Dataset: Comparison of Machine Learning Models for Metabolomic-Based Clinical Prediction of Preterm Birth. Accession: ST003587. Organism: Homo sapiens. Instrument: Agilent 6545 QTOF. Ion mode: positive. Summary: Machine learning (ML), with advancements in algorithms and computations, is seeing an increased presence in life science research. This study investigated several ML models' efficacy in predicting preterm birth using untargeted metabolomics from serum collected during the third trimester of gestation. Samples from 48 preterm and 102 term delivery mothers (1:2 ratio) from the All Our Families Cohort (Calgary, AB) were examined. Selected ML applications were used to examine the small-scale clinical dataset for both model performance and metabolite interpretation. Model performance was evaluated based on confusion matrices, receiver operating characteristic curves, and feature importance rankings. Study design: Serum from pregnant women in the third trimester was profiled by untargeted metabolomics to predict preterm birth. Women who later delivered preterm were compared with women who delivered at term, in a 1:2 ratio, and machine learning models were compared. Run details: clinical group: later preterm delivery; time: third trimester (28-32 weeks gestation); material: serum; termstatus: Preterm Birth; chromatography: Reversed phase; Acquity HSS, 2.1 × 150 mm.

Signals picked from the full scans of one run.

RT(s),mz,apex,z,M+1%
303,193.084,3.4e4,1,8
303,239.089,4.8e3,1,10
303,255.120,1.7e4,1,9
304,205.084,8.2e3,1,9
304,247.093,4.3e3,1,10
305,271.151,3.1e4,1,8
305,391.229,1.0e4,1,14
305,539.303,8.4e3,1,18
305,241.104,1.6e4,1,8
306,128.107,2.3e4,1,6
306,251.185,6.8e3,1,11
307,273.168,4.5e5,1,11
307,335.137,4.7e3,1,12
312,142.123,2.4e4,1,6
313,188.084,3.5e4,-,-
313,210.065,8.7e3,1,8
313,435.255,7.1e3,1,16
313,190.081,8.8e3,1,8
313,271.115,8.4e3,1,11
314,251.125,6.8e3,1,12
314,207.099,5.5e3,1,9
315,239.089,1.8e4,1,8
315,317.193,4.4e3,1,14
315,229.142,3.4e5,1,8
316,130.123,7.5e3,1,7
318,271.152,8.7e4,1,8
319,343.172,5.3e3,1,13
320,479.281,4.7e3,-,-
322,227.125,6.9e3,1,9
322,361.219,8.2e3,1,14
323,111.081,6.3e3,1,7
324,193.084,2.0e4,-,-
325,219.099,1.2e4,1,10
326,619.751,8.8e3,2,54
326,638.724,8.7e3,2,61
326,630.741,4.3e3,2,53
327,185.116,4.3e5,1,6
327,163.133,4.4e3,1,9
330,405.245,9.8e3,1,14
331,313.162,7.7e4,1,9
331,211.094,1.4e4,1,9
331,208.086,8.1e3,2,17
331,134.547,8.0e3,-,-
331,233.076,7.7e3,1,9
331,227.059,5.7e3,1,10
331,253.141,8.4e3,1,10
331,415.163,5.3e3,1,15
332,255.120,1.6e5,1,8
335,241.068,5.1e3,1,9
335,257.137,4.2e5,1,9
337,285.167,1.0e4,1,10
337,249.109,5.2e3,1,12
338,449.271,8.2e3,1,17
338,131.002,5.7e3,-,-
338,173.118,3.7e4,1,6
338,275.080,8.4e3,1,9
338,135.555,5.8e3,-,-
338,210.102,2.6e4,2,15
338,195.099,1.8e4,1,6
338,305.161,7.2e3,2,29
338,213.110,5.6e3,1,11
341,251.138,1.3e4,1,9
342,179.105,1.7e4,1,7
344,229.141,5.9e4,1,6
344,493.297,6.2e3,-,-
344,287.146,3.5e4,1,8
346,245.174,4.7e3,1,12
346,285.167,2.2e5,1,10
346,255.120,7.4e4,1,7
347,205.060,7.5e4,1,3
347,183.078,6.3e3,1,6
347,210.112,4.4e3,1,10
348,331.209,2.8e4,1,11
348,357.188,6.1e3,1,15
348,537.323,4.4e3,1,21
349,221.115,1.9e4,1,8
351,305.162,3.0e5,2,26
351,99.080,4.9e3,1,8
351,210.102,2.4e5,2,16
351,465.200,6.7e4,1,13
351,213.110,6.5e4,1,7
351,173.118,5.5e4,1,6
351,275.080,3.5e4,1,6
351,482.190,2.5e4,1,13
351,434.159,1.4e4,1,19
351,292.070,1.3e4,1,7
351,247.085,9.5e3,1,8
351,405.205,7.9e3,1,15
351,191.128,7.2e3,1,10
351,297.172,4.8e3,2,42
353,131.002,8.2e3,-,-
354,239.125,4.7e3,1,14
354,135.555,1.2e4,-,-
355,221.115,4.4e4,1,8
355,130.123,2.1e4,1,6
355,193.131,1.3e4,1,9
355,171.149,1.5e4,1,6
356,207.099,7.2e3,-,-
357,199.131,4.4e4,1,6
357,285.167,1.5e4,1,10
358,223.130,5.4e3,-,-
358,419.260,4.8e3,1,19
360,243.157,9.3e3,1,10
360,271.151,5.0e3,1,13
364,213.110,1.2e4,1,8
364,203.104,6.1e3,1,9
364,199.131,2.9e5,1,7
364,463.287,6.3e3,1,18
365,269.136,1.2e5,1,9
366,229.143,8.7e3,1,12
368,507.313,6.2e3,1,19
370,213.110,2.0e4,1,7
370,204.099,6.4e3,1,9
372,551.339,5.0e3,-,-
375,239.162,4.6e3,1,13
376,221.115,9.1e3,1,12
376,237.110,4.8e3,1,13
377,205.131,2.6e4,1,8
377,269.136,2.7e4,1,9
377,144.139,6.3e3,1,9
385,357.188,5.6e3,1,14
386,180.102,3.3e4,1,7
387,389.250,1.2e4,1,14
387,315.178,9.4e4,1,9
388,195.099,5.1e3,1,9
393,237.146,8.9e3,1,11
393,191.104,8.3e3,1,12
395,227.104,4.5e3,1,14
395,194.118,1.1e5,1,7
395,148.112,8.2e3,1,10
397,224.128,1.5e4,1,9
397,233.115,1.5e4,1,11
397,283.152,1.1e5,1,8
398,255.157,1.6e4,1,9
398,263.161,6.3e3,-,-
401,241.178,2.0e4,1,8
402,313.161,7.3e3,1,12
404,263.161,1.4e4,1,10
408,334.237,4.8e3,1,16
408,144.138,1.9e4,1,6
410,269.135,5.7e3,1,13
411,311.182,1.3e4,1,11
413,205.120,6.3e3,1,11
415,235.131,2.2e5,1,8
415,237.146,8.9e3,1,12
415,195.138,5.2e3,1,11
415,301.198,4.9e3,1,14
416,247.093,3.7e4,1,7
416,449.212,2.3e4,1,14
416,185.118,1.9e4,1,8
416,141.555,1.8e4,1,2
416,222.102,1.2e4,2,19
416,241.075,1.1e4,1,8
416,443.195,9.0e3,1,13
416,157.123,4.5e3,1,11
416,225.111,8.5e4,1,6
416,125.096,5.7e3,1,9
416,266.173,9.0e3,1,11
418,213.147,6.7e3,1,10
419,299.110,1.0e4,1,11
423,447.292,1.6e4,1,15
423,261.109,4.9e3,1,13
426,213.147,1.1e5,1,7
426,279.156,5.7e3,1,13
426,315.177,3.2e4,1,9
430,205.120,8.5e3,1,9
431,313.133,9.5e3,1,10
431,297.168,2.1e6,1,16
431,257.175,1.3e5,1,10
431,275.185,1.2e5,1,10
431,571.345,5.3e4,1,21
431,593.327,5.1e4,1,21
431,319.149,2.8e4,1,9
431,177.583,2.1e4,2,19
431,587.309,1.5e4,1,19
431,294.158,1.3e4,2,27
431,157.070,1.1e4,2,13
435,303.111,4.6e3,1,11
436,201.148,1.0e4,1,9
436,238.133,6.7e3,2,27
436,149.570,6.5e3,-,-
441,207.136,1.1e5,1,8
442,261.110,4.0e5,1,11
442,395.204,3.5e4,1,13
444,227.126,1.2e5,1,6
444,274.273,1.1e4,1,12
445,127.112,5.0e3,1,8
446,201.149,2.0e4,1,8
446,219.159,6.1e3,1,9
446,347.209,1.4e5,2,31
446,238.133,1.3e5,2,19
446,241.141,5.2e4,1,7
446,521.263,3.5e4,1,17
446,303.111,2.8e4,1,8
446,538.253,1.5e4,1,16
446,490.221,1.2e4,1,20
446,320.101,1.1e4,1,9
446,131.002,5.8e3,-,-
447,149.570,2.5e4,-,-
450,237.146,4.3e3,-,-
450,263.161,1.7e4,1,10
451,283.151,1.4e4,1,11
454,207.135,7.5e3,-,-
456,214.120,7.3e4,1,8
456,192.139,6.2e4,1,8
457,301.140,6.2e3,1,16
460,505.334,1.5e4,1,20
461,355.208,2.1e4,1,12
463,250.178,7.3e4,1,9
463,285.257,5.8e3,1,18
464,228.196,5.0e3,1,13
464,259.093,5.3e3,1,11
465,311.183,7.8e4,1,9
465,451.229,6.8e3,1,20
466,351.177,6.8e3,1,15
468,263.161,6.8e3,-,-
470,349.198,5.2e3,1,16
471,158.154,3.0e4,1,6
474,403.265,4.4e3,1,17
476,443.232,1.7e4,1,20
477,149.515,1.8e4,-,-
477,241.029,1.3e4,1,10
477,170.028,1.1e4,2,19
478,224.074,1.1e4,1,10
479,407.204,1.0e5,1,14
480,271.188,2.4e4,1,10
482,221.151,5.2e3,1,13
482,249.146,4.4e3,-,-
484,297.166,9.0e3,1,12
487,407.203,1.7e4,1,15
488,255.156,6.0e3,1,11
488,425.213,4.8e3,1,19
492,297.166,6.0e3,1,13
493,263.161,1.1e4,1,13
494,563.375,1.2e4,1,20
494,240.121,1.0e4,1,9
495,220.134,2.9e5,1,11
495,174.128,6.1e4,1,9
496,409.162,8.0e4,1,15
497,391.208,1.9e4,-,-
498,325.198,7.6e4,1,10
498,285.206,4.3e3,1,14
500,172.170,2.4e4,1,8
502,254.121,5.8e3,1,13
503,391.209,4.9e5,1,19
503,759.428,2.2e4,1,33
503,369.226,9.9e3,1,15
503,351.216,8.1e3,1,16
503,386.253,7.7e3,1,15
503,263.161,7.5e3,1,11
503,204.091,6.1e3,2,18
504,277.179,1.3e4,1,14
505,245.079,2.7e5,1,9
505,467.166,4.5e3,1,23
505,149.024,3.4e4,1,6
505,177.055,1.2e4,1,8
505,223.096,7.3e3,1,13
505,151.539,5.7e3,2,15
506,299.182,7.0e3,1,12
508,437.192,8.4e3,1,18
508,505.333,4.6e3,1,19
512,209.154,6.5e3,1,13
513,222.150,2.5e5,1,10
513,176.143,1.2e4,1,9
514,461.307,5.6e3,-,-
516,437.193,6.4e4,1,18
516,417.281,6.1e3,1,17
517,333.166,7.4e3,1,14
521,277.177,2.0e4,1,11
522,311.183,2.5e5,1,11
522,289.200,5.4e3,1,14
522,221.151,5.7e3,-,-
523,383.240,7.5e4,1,13
526,309.159,7.0e3,1,15
527,621.417,7.1e3,1,24
529,391.209,1.7e5,1,15
530,453.245,4.4e3,1,19
531,387.192,1.3e4,1,15
531,339.213,5.2e3,1,15
531,409.175,1.6e5,1,13
532,194.117,6.3e3,1,11
537,425.214,9.7e3,1,14
537,607.401,5.0e3,-,-
540,437.194,6.2e5,1,26
540,415.211,4.0e4,1,16
540,851.397,3.0e4,1,45
540,432.237,2.3e4,1,17
540,453.166,9.4e3,1,17
540,460.268,5.7e3,1,25
541,563.375,6.3e3,-,-
541,468.307,4.8e3,1,18
541,295.189,4.6e3,1,15
544,270.149,3.8e4,1,11
545,236.165,1.7e5,1,11
547,519.349,7.5e3,1,23
547,190.159,4.8e3,-,-
552,517.172,1.1e5,1,15
553,475.323,7.2e3,-,-
553,467.261,5.0e4,1,16
553,445.278,4.8e3,1,20
553,242.117,4.3e3,2,23
553,437.193,2.8e4,1,18
554,356.279,8.0e3,1,17
557,249.183,1.7e5,1,10
558,335.183,1.2e5,1,11
560,431.297,5.3e3,1,18
561,494.323,5.5e3,1,19
562,709.469,5.0e3,1,30
563,437.193,6.3e4,1,19
563,253.141,3.2e4,1,8
566,274.180,5.0e3,1,19
566,276.196,2.0e5,1,13
566,161.096,5.9e3,1,12
566,366.164,5.0e3,1,20
566,336.195,4.4e3,2,38
567,219.115,9.6e3,2,24
567,665.443,7.1e3,-,-
567,198.602,6.7e3,2,25
568,505.315,4.7e3,2,48
571,249.182,4.4e3,-,-
571,368.115,1.2e4,1,13
571,346.133,7.7e3,1,13
571,359.218,5.0e3,1,20
572,483.303,5.9e3,2,45
572,520.339,2.8e4,1,17
572,542.321,8.3e3,1,19
573,279.646,4.8e3,2,27
573,621.417,8.0e3,1,27
575,461.289,7.6e3,2,43
578,525.302,1.1e4,1,27
579,453.245,7.8e3,1,21
579,478.292,7.5e3,1,21
580,577.391,7.9e3,1,28
580,439.276,7.1e3,2,40
580,502.292,4.7e3,1,22
583,520.340,3.0e5,1,24
583,542.322,2.9e5,1,23
583,279.647,3.1e4,2,21
583,539.312,4.8e3,2,55
584,104.107,5.7e3,1,6
585,544.338,4.5e4,1,19
585,566.321,3.3e4,1,20
585,453.245,5.2e3,1,21
585,291.647,4.5e3,2,34
586,556.349,4.3e3,-,-
587,241.178,2.5e4,1,7
587,417.263,5.6e3,2,37
587,533.365,6.3e3,-,-
591,534.337,5.9e3,1,20
591,395.250,4.8e3,-,-
594,496.339,1.8e4,1,18
594,518.320,4.9e3,1,22
595,512.324,8.0e3,2,48
597,310.157,4.4e4,1,12
598,291.196,2.3e5,1,14
598,331.187,7.0e3,1,14
598,723.485,6.5e3,1,29
598,347.183,2.3e5,1,15
598,276.160,7.7e4,1,10
598,185.589,6.1e3,2,25
599,325.200,2.3e4,1,13
601,490.311,9.3e3,-,-
601,454.292,7.1e3,1,19
604,679.459,7.3e3,1,29
605,468.297,8.7e3,2,45
607,267.647,2.1e4,2,24
607,518.322,1.5e5,1,19
608,496.340,2.0e5,1,21
608,568.336,6.2e3,1,25
609,289.154,2.1e4,1,9
609,546.354,9.8e3,1,22
611,585.370,4.3e3,2,60
613,446.284,7.9e3,-,-
613,635.433,5.6e3,-,-
614,563.358,6.2e3,2,57
614,343.223,5.9e3,1,17
618,424.271,6.6e3,2,42
620,541.344,7.5e3,-,-
621,178.089,4.7e3,2,21
621,235.170,3.5e4,1,10
622,309.205,2.3e4,1,14
622,331.187,9.3e3,1,13
622,194.593,5.8e3,2,27
624,553.334,8.0e4,1,21
624,531.352,5.2e3,1,22
625,519.331,7.5e3,-,-
626,269.208,2.7e4,1,10
627,313.234,1.3e4,1,12
627,280.654,6.2e3,2,27
627,522.355,4.0e4,1,18
627,544.336,1.2e4,1,18
628,357.260,5.1e3,1,16
630,481.277,9.1e4,1,18
630,299.161,4.4e3,1,18
632,497.318,8.2e3,1,14
637,475.305,7.0e3,2,52
637,592.378,4.4e3,2,65
637,365.135,7.0e3,1,19
639,178.581,5.1e3,2,25
640,277.179,1.3e4,1,13
